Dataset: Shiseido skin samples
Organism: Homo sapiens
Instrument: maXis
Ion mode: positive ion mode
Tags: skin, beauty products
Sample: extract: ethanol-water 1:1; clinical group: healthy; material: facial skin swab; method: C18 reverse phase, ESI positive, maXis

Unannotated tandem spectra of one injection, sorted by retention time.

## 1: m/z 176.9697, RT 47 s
141.9574 : 10000, 106.9977 : 5081, 146.9617 : 4861, 174.9787 : 3259, 159.9720 : 3037, 159.9942 : 829

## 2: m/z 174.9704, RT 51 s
156.9593 : 10000, 157.0094 : 7212, 106.9941 : 7143, 155.9553 : 6940, 87.0505 : 6600, 141.0932 : 5920, 138.9603 : 5172, 148.0469 : 2109

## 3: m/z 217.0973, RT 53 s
131.0021 : 10000, 189.0431 : 9257, 157.0814 : 8429, 173.0935 : 6942, 195.0118 : 6942, 198.9572 : 6283, 171.0607 : 6199, 209.0688 : 5291, 152.0317 : 4134, 199.9869 : 1736, 183.0125 : 1405

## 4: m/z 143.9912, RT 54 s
84.9587 : 10000, 97.9549 : 5439, 121.9925 : 4795, 101.0584 : 4736, 143.9940 : 4329, 120.9811 : 3801

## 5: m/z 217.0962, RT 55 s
174.9724 : 10000, 177.9554 : 5958, 144.0394 : 5827, 157.0923 : 5562, 148.9905 : 2516, 192.9799 : 1855

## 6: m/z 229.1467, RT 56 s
116.0673 : 10000, 218.0254 : 2899, 204.9649 : 2687, 97.9686 : 2341, 189.0472 : 2313, 132.1007 : 2235, 181.9791 : 2127, 221.0557 : 2021, 191.9442 : 1942, 149.0413 : 1783, 92.8915 : 479

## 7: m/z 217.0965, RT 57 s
91.0866 : 10000, 191.0560 : 9104, 173.0399 : 6298, 195.1148 : 6298, 192.9859 : 6024, 198.9623 : 5274, 207.0303 : 3149, 209.0707 : 1164

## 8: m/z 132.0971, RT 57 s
113.9625 : 10000, 86.0940 : 4806, 97.9897 : 3432

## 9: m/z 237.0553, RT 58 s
219.0479 : 10000, 209.0666 : 7889, 189.0492 : 4908, 133.0901 : 4657, 191.0569 : 4347, 213.9707 : 3974, 111.0447 : 3539, 210.0549 : 2733, 228.0705 : 1740

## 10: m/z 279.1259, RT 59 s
136.0766 : 10000, 116.0688 : 8230, 263.1060 : 5719, 120.0785 : 5024, 224.0682 : 4652, 187.1138 : 4000, 270.9514 : 3860, 117.0738 : 3814, 270.9225 : 3674, 178.1051 : 3628, 227.8866 : 3442, 219.0699 : 3395, 221.1463 : 3302, 244.1716 : 3302

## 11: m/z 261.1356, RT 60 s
243.1350 : 10000, 185.9062 : 3674, 197.1234 : 3411, 219.0548 : 3113, 235.0460 : 2417, 243.1746 : 2417, 214.9256 : 2086, 155.0838 : 2053, 237.0559 : 563

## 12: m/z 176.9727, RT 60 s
142.9848 : 10000, 158.9567 : 9186, 125.0010 : 7600, 84.9562 : 5154, 140.9577 : 4898, 147.9899 : 4337, 169.0379 : 2602, 159.9718 : 1735

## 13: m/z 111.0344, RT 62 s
88.0242 : 10000, 74.9743 : 4690, 79.0176 : 3860

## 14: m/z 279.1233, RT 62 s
136.0759 : 10000, 116.0688 : 6895, 191.9743 : 5665, 237.0719 : 5453, 261.0640 : 5347, 170.0913 : 5238, 218.9766 : 5079, 234.1090 : 4706, 274.0359 : 4224, 195.9057 : 3956, 263.0766 : 3262, 137.0743 : 3209, 264.1102 : 2941, 219.2248 : 2138

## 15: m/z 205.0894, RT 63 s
188.0701 : 10000, 146.0612 : 1338, 189.0745 : 712, 144.0786 : 656, 160.0724 : 425, 159.0918 : 331, 114.0527 : 298, 159.1255 : 270, 160.0911 : 264, 168.9262 : 259, 118.0635 : 247, 188.9693 : 229, 177.0349 : 224, 168.9946 : 201

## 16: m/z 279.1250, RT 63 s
263.0872 : 10000, 116.0678 : 8297, 136.0719 : 7355, 230.9337 : 6002, 227.0777 : 5825, 175.1350 : 5708, 236.9626 : 5591, 136.0963 : 5531, 262.1049 : 5531, 219.0545 : 4943, 221.1953 : 4826, 262.9368 : 4766, 91.0533 : 4706, 251.0732 : 3059

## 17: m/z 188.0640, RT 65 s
146.0604 : 10000, 144.0802 : 3546, 170.0218 : 2442, 84.9619 : 2313, 128.9825 : 2313, 118.0623 : 2059, 116.9329 : 1805, 117.0730 : 1210, 171.0614 : 1061, 147.0538 : 998, 169.0467 : 807, 175.1850 : 807

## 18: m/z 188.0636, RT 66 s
146.0585 : 10000, 132.9038 : 3179, 104.0707 : 3098, 118.0640 : 2907, 147.0648 : 2419, 166.0042 : 2391, 125.9813 : 1929, 170.0588 : 1793, 131.0025 : 1712, 165.0665 : 1495

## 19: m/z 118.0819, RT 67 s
115.5020 : 10000

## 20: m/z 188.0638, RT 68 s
146.0600 : 10000, 136.9819 : 2910, 118.0711 : 1982, 170.0598 : 1822, 168.9546 : 1785, 158.0490 : 1643, 143.9951 : 1625, 125.9857 : 1572, 142.0718 : 1250, 139.1123 : 1196, 134.9396 : 1179, 147.0627 : 1000, 170.9826 : 589

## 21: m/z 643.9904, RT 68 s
524.8118 : 10000, 469.8921 : 8121, 449.7408 : 6691, 627.7623 : 6018, 479.1404 : 4964, 382.9432 : 4812, 434.9041 : 4512, 468.8297 : 4436, 578.8873 : 4436, 632.9807 : 1579, 629.7762 : 1354, 392.8098 : 977, 537.1948 : 977

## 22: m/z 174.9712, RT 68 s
158.0022 : 10000, 156.9740 : 6124, 138.9633 : 5808, 115.9689 : 5562

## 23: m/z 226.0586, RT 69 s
210.0408 : 10000, 202.9630 : 6911, 109.1041 : 6512, 166.0851 : 6374, 90.9737 : 5903, 184.9741 : 5435, 166.9548 : 4830, 209.1573 : 4428, 170.9615 : 4228, 109.0655 : 4094, 165.0750 : 4094, 188.9659 : 3691, 151.1221 : 3557, 189.1452 : 3557

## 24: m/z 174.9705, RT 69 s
171.9625 : 10000, 146.0328 : 9248, 165.0304 : 8501, 148.0554 : 8083, 159.0747 : 7500, 125.0016 : 7082, 156.9722 : 6668, 158.0046 : 6668

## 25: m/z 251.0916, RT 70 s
234.9501 : 10000, 198.9272 : 4155, 166.0910 : 2971, 101.0472 : 2656, 193.0857 : 2632, 229.0766 : 2537, 200.9973 : 2271, 230.9309 : 2150, 117.0865 : 2078, 229.9172 : 1812, 235.2216 : 1619, 235.9575 : 1498, 216.9386 : 1425, 194.1401 : 1353

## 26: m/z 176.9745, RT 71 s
176.9722 : 10000, 158.0021 : 7098, 159.0034 : 6412

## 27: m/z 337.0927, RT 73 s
225.1058 : 10000, 284.8860 : 9787, 253.1603 : 9361, 214.0194 : 9148, 188.0719 : 7443, 311.1833 : 7229, 302.9460 : 6596

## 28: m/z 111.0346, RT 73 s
82.0213 : 10000, 88.0258 : 7905, 99.0154 : 7905, 100.0304 : 7598, 77.9994 : 6201, 75.9434 : 5967, 97.0493 : 2712, 90.8997 : 2480

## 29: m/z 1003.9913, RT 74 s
943.9954 : 10000, 944.9985 : 3501, 465.8740 : 1292, 835.8590 : 1092, 320.9171 : 999, 427.8044 : 972, 764.4465 : 959, 749.6425 : 826, 881.9993 : 639, 157.0833 : 519, 945.0526 : 506, 638.7239 : 426, 829.9372 : 359

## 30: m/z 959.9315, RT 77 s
778.7028 : 10000, 957.9848 : 8766, 850.1921 : 7320, 717.4560 : 6805, 829.6586 : 6289, 414.9860 : 5879, 924.0121 : 5364, 646.0214 : 4229, 712.9763 : 3814, 926.0583 : 3814, 897.9202 : 3506, 855.4317 : 3402, 957.0541 : 3299, 660.7098 : 2269

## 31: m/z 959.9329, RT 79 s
957.9852 : 10000, 724.6595 : 9214, 903.0168 : 7041, 395.9854 : 6954, 688.2910 : 6258, 821.1536 : 6258, 825.9814 : 5998, 227.0795 : 5824, 451.9719 : 5824, 822.7015 : 5476, 824.6320 : 5389, 420.0464 : 5215, 584.7693 : 5215, 860.6061 : 4868

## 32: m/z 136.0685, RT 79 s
136.0715 : 10000, 136.0938 : 1692, 135.5264 : 437

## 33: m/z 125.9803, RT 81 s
108.0901 : 10000, 106.9955 : 9122, 108.9882 : 7666, 115.9994 : 6405

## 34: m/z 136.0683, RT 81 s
91.0533 : 10000

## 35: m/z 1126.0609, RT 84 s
205.0955 : 10000, 188.0689 : 5547, 921.9952 : 1619, 923.0192 : 1155, 923.0952 : 862, 206.1005 : 797, 207.1087 : 748, 190.0759 : 740, 564.9973 : 716, 574.8704 : 716, 470.2894 : 635, 943.9894 : 610, 744.8758 : 594, 924.0110 : 594

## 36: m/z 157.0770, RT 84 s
102.9678 : 10000, 138.9916 : 8482, 132.0768 : 3840, 124.9708 : 3642, 133.9763 : 3321, 121.0021 : 3282, 120.9886 : 2961

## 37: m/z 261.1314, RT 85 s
132.1022 : 10000, 242.9257 : 2959, 130.0551 : 2786, 201.2024 : 2442, 86.0972 : 2184, 198.2075 : 2184, 244.1152 : 2184, 194.9401 : 2068, 233.1236 : 2068, 143.1013 : 1896, 215.0575 : 1781, 165.0321 : 1666, 243.0435 : 1608, 233.0653 : 1494

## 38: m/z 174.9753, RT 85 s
157.9987 : 10000, 156.9614 : 7107, 114.0893 : 4668, 158.7995 : 4312, 106.9872 : 3553, 116.9738 : 3502, 153.0048 : 558

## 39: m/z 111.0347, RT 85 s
88.0235 : 10000, 99.0122 : 10000, 74.9746 : 5757, 88.0021 : 5698, 97.0240 : 5234

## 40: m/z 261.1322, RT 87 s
132.1032 : 10000, 235.0854 : 9254, 244.1214 : 6060, 196.9212 : 4856, 84.0424 : 4360, 227.0885 : 3694, 130.0454 : 3363, 217.0737 : 3363, 143.1047 : 3113, 198.1182 : 2988, 129.1063 : 2615, 253.0966 : 2199, 133.1054 : 1784, 164.9804 : 1494

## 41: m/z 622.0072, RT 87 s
540.0016 : 10000, 331.9523 : 5742, 475.9903 : 5205, 351.9711 : 4509, 228.9149 : 4070, 246.9142 : 3942, 558.0076 : 3942, 248.9217 : 3565, 413.9763 : 3437, 274.9319 : 3249, 269.9299 : 3155, 426.8704 : 3155, 486.3458 : 3123, 243.9411 : 3092

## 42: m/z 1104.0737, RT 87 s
183.0984 : 10000, 184.1026 : 2947, 926.3753 : 1593, 899.0781 : 1054, 182.0884 : 970, 793.2012 : 862, 965.9436 : 611, 944.0350 : 575, 673.8210 : 491, 980.3299 : 395, 1018.5369 : 395, 829.7690 : 287, 957.2196 : 216

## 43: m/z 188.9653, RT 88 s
84.9604 : 10000, 183.9738 : 7759, 144.0629 : 6035, 143.9951 : 2413, 170.9795 : 1897

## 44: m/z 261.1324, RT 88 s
132.1018 : 10000, 244.1204 : 3555, 198.1067 : 2328, 197.0507 : 1336, 176.1053 : 1226, 211.0549 : 1226, 194.9044 : 1158, 215.0558 : 1144, 245.1232 : 1130, 170.0866 : 937, 86.0937 : 840, 170.1191 : 813, 251.8529 : 248

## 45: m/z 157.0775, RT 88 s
142.9783 : 10000, 147.0051 : 7955, 101.9491 : 5831, 138.9790 : 5149

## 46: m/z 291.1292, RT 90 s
281.9206 : 10000, 260.9110 : 8873, 281.7019 : 7593, 225.0029 : 7441, 276.7597 : 6618, 229.1154 : 6392, 264.0974 : 6164, 207.0657 : 5789, 268.9518 : 4963, 251.1045 : 4059, 233.0495 : 2782

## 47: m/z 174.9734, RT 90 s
156.9737 : 10000, 157.9981 : 8789, 138.9649 : 7470, 110.0008 : 6665, 114.0885 : 5656

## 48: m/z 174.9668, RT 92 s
106.9939 : 10000, 96.0511 : 4864, 157.9937 : 3904, 143.0360 : 1233, 171.8269 : 1233

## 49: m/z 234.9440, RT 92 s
216.9350 : 10000, 193.9517 : 8914, 195.0178 : 8815, 120.8881 : 2179, 131.1341 : 1881, 172.9816 : 1783

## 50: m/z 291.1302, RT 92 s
245.1159 : 10000, 193.8878 : 8959, 228.9319 : 8959, 263.0705 : 8787, 235.0583 : 8434, 271.9877 : 7828, 263.0886 : 6434, 271.9493 : 4869, 132.9871 : 2871, 187.9223 : 1914, 245.9463 : 1653, 185.0794 : 1566

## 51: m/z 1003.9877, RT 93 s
943.9980 : 10000, 944.9969 : 5791, 741.2352 : 1747, 434.0118 : 1726, 893.6733 : 1432, 772.7059 : 1389, 767.9716 : 1263, 491.2372 : 1179, 805.2937 : 1137, 945.9721 : 1011, 968.9365 : 1011, 556.7520 : 969, 213.7523 : 905, 864.1849 : 884

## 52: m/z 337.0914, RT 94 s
175.0887 : 10000, 266.0950 : 8388, 272.8866 : 7881, 279.2322 : 7276, 335.1924 : 5052, 315.1038 : 4243, 313.8531 : 3233, 84.9081 : 1919, 122.1425 : 1819

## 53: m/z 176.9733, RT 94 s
159.9694 : 10000, 143.1039 : 6628, 136.0792 : 6510, 98.0595 : 6328, 148.1229 : 5208, 140.9579 : 5029, 146.9578 : 5029, 155.0646 : 4616, 159.0993 : 4496, 176.9693 : 4437, 158.0040 : 3490, 149.0069 : 3372, 116.9801 : 3196

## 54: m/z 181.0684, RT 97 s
159.9704 : 10000, 130.9653 : 4659, 146.9959 : 4269, 141.9573 : 4155, 124.0553 : 3876, 167.9504 : 2134, 79.9986 : 1067, 165.1353 : 1011

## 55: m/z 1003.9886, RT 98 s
943.9935 : 10000, 944.9910 : 2417, 86.0947 : 1816, 84.0782 : 1438, 413.9324 : 1295, 792.1907 : 1106, 745.2261 : 1090, 798.6603 : 1074, 867.7805 : 1074, 901.9916 : 1027, 888.4656 : 869, 811.0390 : 853, 946.0208 : 806, 784.9106 : 616

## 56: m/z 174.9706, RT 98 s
125.0032 : 10000, 131.9774 : 8673, 156.9646 : 8452, 143.9783 : 7204, 155.9837 : 7204, 132.0359 : 7056, 157.9587 : 6247, 157.0805 : 6175, 107.0076 : 5953, 165.0590 : 5515, 169.2146 : 3015

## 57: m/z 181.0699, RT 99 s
159.9687 : 10000, 163.9834 : 2625, 143.0585 : 2271, 124.0525 : 1968, 177.9743 : 1664, 98.9890 : 1570, 157.9733 : 1499, 130.9788 : 1453

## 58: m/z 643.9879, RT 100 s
626.8154 : 10000, 561.4653 : 9711, 407.6574 : 9236, 507.7785 : 7599, 295.0714 : 7503, 488.8371 : 7214, 465.8214 : 7022, 414.7767 : 6829, 622.8328 : 6444, 622.7459 : 4618, 534.9193 : 4425, 625.8965 : 3655, 571.6398 : 2116, 502.3707 : 1924

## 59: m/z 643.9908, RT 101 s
608.7314 : 10000, 384.4632 : 9908, 617.7818 : 8828, 554.2844 : 8727, 564.9122 : 7353, 566.3080 : 7060, 598.7794 : 7060, 495.8384 : 5591, 317.1421 : 5298, 481.8064 : 4904, 553.0844 : 3922, 410.8366 : 2059, 149.8097 : 1765, 317.0154 : 1765

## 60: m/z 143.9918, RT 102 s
138.9929 : 10000, 124.9750 : 9897, 84.9622 : 5410, 106.9617 : 5156, 98.9556 : 4949, 143.9949 : 4741, 125.9644 : 4690, 125.9847 : 4639, 122.0134 : 4485, 126.9986 : 2991

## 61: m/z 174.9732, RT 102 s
148.0511 : 10000, 120.9496 : 9899, 158.0094 : 8978, 127.0453 : 8264, 159.0912 : 5918, 156.9800 : 5000, 158.0377 : 1837

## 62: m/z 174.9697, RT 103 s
138.9613 : 10000, 128.0201 : 8413, 115.0436 : 6204, 150.0472 : 5587, 150.0109 : 5241, 156.9713 : 5102, 146.0272 : 4826, 139.9623 : 1379, 101.0745 : 1310, 140.8151 : 1241

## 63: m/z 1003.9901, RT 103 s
943.9877 : 10000, 750.2061 : 1049, 889.6521 : 856, 723.6390 : 818, 944.9970 : 718, 814.5131 : 635, 860.7122 : 570, 748.9838 : 561, 578.7573 : 524, 802.7529 : 506, 491.0936 : 497, 171.0654 : 423, 707.7188 : 386, 946.0106 : 368

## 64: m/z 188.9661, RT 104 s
162.0063 : 10000, 128.9839 : 3599, 152.9583 : 3484, 84.9601 : 3372, 143.9919 : 2727, 165.9982 : 2576, 149.0116 : 1780, 111.0808 : 757

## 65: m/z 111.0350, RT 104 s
90.5234 : 10000, 99.5315 : 6113, 98.5100 : 5996, 97.0288 : 3743, 98.4892 : 2397, 98.7615 : 1375

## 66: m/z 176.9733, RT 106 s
159.9653 : 10000, 142.9843 : 5503, 106.9617 : 5405, 116.9737 : 4900, 176.9735 : 4395, 107.9969 : 3586, 141.0937 : 2727

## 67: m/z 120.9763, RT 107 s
84.9587 : 10000, 120.9790 : 5566, 102.9686 : 4983

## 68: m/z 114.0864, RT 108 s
114.0916 : 10000, 114.0522 : 1588, 113.0664 : 1099, 113.0362 : 275

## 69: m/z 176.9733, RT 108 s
158.0002 : 10000, 141.9595 : 4697, 159.0053 : 3675, 136.0666 : 3103, 160.0251 : 2735, 159.9647 : 1552

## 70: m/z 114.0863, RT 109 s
114.0911 : 10000

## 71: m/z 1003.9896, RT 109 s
943.9849 : 10000, 945.0048 : 4004, 820.4872 : 1732, 922.0134 : 1310, 944.1777 : 1237, 573.3243 : 1005, 762.6991 : 990, 925.4077 : 946, 406.8551 : 873, 706.9217 : 859, 902.0206 : 829, 945.9769 : 815, 788.6543 : 801, 896.6223 : 801

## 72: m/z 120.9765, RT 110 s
84.9587 : 10000, 120.9789 : 2585, 102.9680 : 2107, 88.0063 : 1227, 88.0421 : 613, 88.0229 : 560

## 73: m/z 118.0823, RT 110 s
100.9969 : 10000, 106.3689 : 2433

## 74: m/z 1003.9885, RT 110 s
943.9926 : 10000, 899.7278 : 2384, 944.9901 : 1769, 545.5331 : 1454, 655.9703 : 930, 775.1559 : 914, 277.0622 : 809, 945.9374 : 779, 993.1223 : 750, 764.8636 : 735, 945.9729 : 525, 922.0240 : 495, 966.2974 : 450, 423.3355 : 270

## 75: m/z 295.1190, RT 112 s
230.9322 : 10000, 166.0896 : 6394, 136.0803 : 3643, 293.2522 : 3496, 230.8671 : 3310, 250.9673 : 3123, 130.0800 : 3048, 149.0586 : 3048, 120.0822 : 2974, 232.0890 : 2937, 154.0171 : 2900, 252.1307 : 2789, 281.2155 : 1748, 205.1007 : 1524

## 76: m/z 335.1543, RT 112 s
265.8932 : 10000, 291.1787 : 9619, 290.8905 : 8299, 120.0803 : 8114, 178.0183 : 7829, 252.9713 : 7454, 176.9024 : 7073, 314.8687 : 6508, 213.1248 : 5092, 333.2173 : 3962, 332.2672 : 3206, 152.0814 : 2735

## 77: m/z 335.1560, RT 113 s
234.8598 : 10000, 233.8965 : 9190, 235.0007 : 7497, 327.9243 : 7416, 229.1083 : 6934, 189.1631 : 6533, 176.0247 : 6369, 167.0179 : 5562, 276.8960 : 5402, 311.9992 : 4434, 308.9017 : 3952, 130.0357 : 2016, 241.8202 : 1936, 222.9958 : 1774

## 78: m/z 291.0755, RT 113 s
139.0365 : 10000, 123.0458 : 5820, 111.0465 : 2354, 175.1211 : 2059, 252.9155 : 1954, 181.0446 : 1932, 190.0583 : 1932, 156.9062 : 1366, 188.0683 : 1302, 204.0346 : 1261, 207.0647 : 1071, 289.1554 : 988, 205.8840 : 672, 167.0768 : 588

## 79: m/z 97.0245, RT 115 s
78.9961 : 10000

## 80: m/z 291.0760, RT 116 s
139.0397 : 10000, 123.0432 : 5967, 165.0527 : 2637, 140.0392 : 1432, 147.0438 : 1377, 274.8940 : 1301, 277.1338 : 1237, 266.9779 : 1139, 238.9779 : 1052, 111.0623 : 1041, 176.0514 : 976, 143.0466 : 900, 205.0967 : 900, 188.0713 : 878

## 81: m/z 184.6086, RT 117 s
162.0060 : 10000, 143.9951 : 4937, 133.9729 : 4854, 165.0955 : 3599, 181.0110 : 3557, 181.1260 : 3430, 125.9891 : 3096, 142.9817 : 502

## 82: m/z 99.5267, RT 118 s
99.5283 : 10000, 97.0313 : 2881

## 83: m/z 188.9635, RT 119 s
144.1058 : 10000, 162.0126 : 6025, 172.1008 : 4712, 183.0191 : 4468, 188.9668 : 3770, 146.0793 : 3606, 143.9915 : 3401, 170.9665 : 2172

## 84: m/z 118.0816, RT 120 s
118.0853 : 10000, 98.9508 : 1796, 114.6323 : 497

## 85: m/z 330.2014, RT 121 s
313.1850 : 10000, 163.1212 : 2856, 187.1440 : 2615, 173.0991 : 2561, 120.0781 : 2534, 304.8928 : 2426, 226.1252 : 2399, 204.0063 : 2238, 294.9213 : 2129, 311.0585 : 2102, 296.1457 : 1860, 311.9201 : 1860, 314.1860 : 1725, 229.1536 : 1591

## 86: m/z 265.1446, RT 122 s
120.0805 : 10000, 118.0820 : 2286, 218.9426 : 1688, 214.0274 : 1506, 219.1469 : 1271, 207.0302 : 1234, 248.1278 : 1234, 247.1362 : 1216, 113.0587 : 1198, 156.0324 : 1198, 218.9636 : 1071, 218.0679 : 1053

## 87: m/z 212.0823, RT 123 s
153.0918 : 10000, 188.9800 : 7672, 177.0266 : 6618, 158.9240 : 5263, 209.0317 : 4061

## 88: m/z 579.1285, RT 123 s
289.0788 : 10000, 409.0883 : 6108, 484.3961 : 5039, 457.7167 : 4961, 561.5881 : 4924, 275.0604 : 4885, 512.3177 : 4734, 500.6534 : 4275, 127.0373 : 4160, 287.0614 : 4121, 291.0807 : 3970, 452.4270 : 3550, 396.2601 : 3396, 259.0913 : 3054

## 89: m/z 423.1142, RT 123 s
291.0878 : 10000, 292.0931 : 3425, 275.9006 : 2373, 116.0773 : 2159, 310.7660 : 1926, 381.0089 : 1848, 248.1519 : 1790, 258.1433 : 1595, 192.0553 : 1478, 333.8576 : 1478, 316.0160 : 1401, 383.0922 : 1343, 357.9954 : 1304, 185.0889 : 1284

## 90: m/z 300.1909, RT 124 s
283.1734 : 10000, 284.1757 : 1285, 285.1794 : 1121, 107.0634 : 829, 139.0365 : 815, 151.0901 : 777, 140.0735 : 740, 273.1096 : 732, 177.1243 : 620, 133.0847 : 605, 169.0988 : 598, 283.0138 : 598, 283.1213 : 598, 205.0858 : 568

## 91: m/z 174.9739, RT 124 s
174.9774 : 10000, 156.9794 : 3262, 158.0028 : 2812, 140.9624 : 2627, 139.9588 : 2281, 156.9617 : 2148, 132.0329 : 2069, 147.0680 : 2069, 148.0491 : 1936, 115.0421 : 1830, 138.9583 : 1300, 158.1592 : 398
